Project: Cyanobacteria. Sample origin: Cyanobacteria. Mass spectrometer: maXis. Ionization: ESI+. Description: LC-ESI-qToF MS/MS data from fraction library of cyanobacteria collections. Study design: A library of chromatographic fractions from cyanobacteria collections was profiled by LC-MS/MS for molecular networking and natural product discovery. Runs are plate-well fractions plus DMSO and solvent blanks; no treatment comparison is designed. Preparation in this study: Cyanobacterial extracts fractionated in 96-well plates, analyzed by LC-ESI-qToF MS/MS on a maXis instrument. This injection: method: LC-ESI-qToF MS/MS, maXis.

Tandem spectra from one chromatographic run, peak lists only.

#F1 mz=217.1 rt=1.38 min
98.0:312; 107.0:635; 108.5:297; 116.0:395; 135.0:192; 137.0:1000; 146.0:975; 146.5:276; 176.0:314; 217.1:213

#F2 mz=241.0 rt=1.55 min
138.5:58; 153.0:56; 163.0:1000; 164.0:68; 165.0:72; 166.0:57; 181.0:490; 183.0:141; 216.2:60; 241.0:62

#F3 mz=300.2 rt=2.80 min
140.1:102; 163.0:34; 181.0:28; 209.2:34; 241.0:32; 258.0:39; 258.3:39; 265.2:29; 276.1:27; 300.3:1000

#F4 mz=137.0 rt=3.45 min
90.5:290; 98.0:584; 107.0:1000; 108.5:234; 116.0:920; 116.5:216; 117.5:193; 125.0:172; 127.5:159; 135.0:180

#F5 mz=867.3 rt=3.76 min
179.6:48; 242.1:41; 285.2:40; 437.2:98; 453.2:1000; 454.2:346; 455.2:126; 456.2:39; 705.3:38; 787.9:39

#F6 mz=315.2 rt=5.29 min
211.1:92; 230.9:117; 243.0:98; 249.0:96; 282.6:94; 283.2:100; 313.2:98; 315.1:96; 315.2:1000; 315.2:310

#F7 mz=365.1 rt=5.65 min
161.1:70; 215.1:89; 275.0:66; 288.9:66; 299.2:82; 321.6:71; 327.2:117; 333.2:68; 342.0:78; 365.1:1000

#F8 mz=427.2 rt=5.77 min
90.1:64; 109.1:61; 172.1:65; 177.8:55; 307.2:67; 367.2:1000; 368.2:329; 369.2:85; 372.5:65; 427.2:729

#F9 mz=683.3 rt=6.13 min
155.1:37; 207.1:39; 231.2:40; 235.1:42; 245.1:33; 345.2:34; 369.1:40; 404.3:32; 542.5:33; 683.4:1000

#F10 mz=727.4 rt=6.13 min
148.0:56; 214.2:43; 243.9:50; 251.1:52; 253.2:54; 273.1:44; 413.9:43; 523.2:45; 655.5:47; 727.5:1000

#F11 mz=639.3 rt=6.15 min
227.0:57; 281.8:36; 341.2:35; 507.1:36; 531.4:37; 559.1:37; 579.2:38; 607.8:35; 632.0:35; 639.4:1000

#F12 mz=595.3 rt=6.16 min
54.6:51; 135.0:53; 203.1:62; 224.5:64; 347.8:65; 359.0:72; 375.2:53; 432.8:54; 538.1:54; 595.4:1000
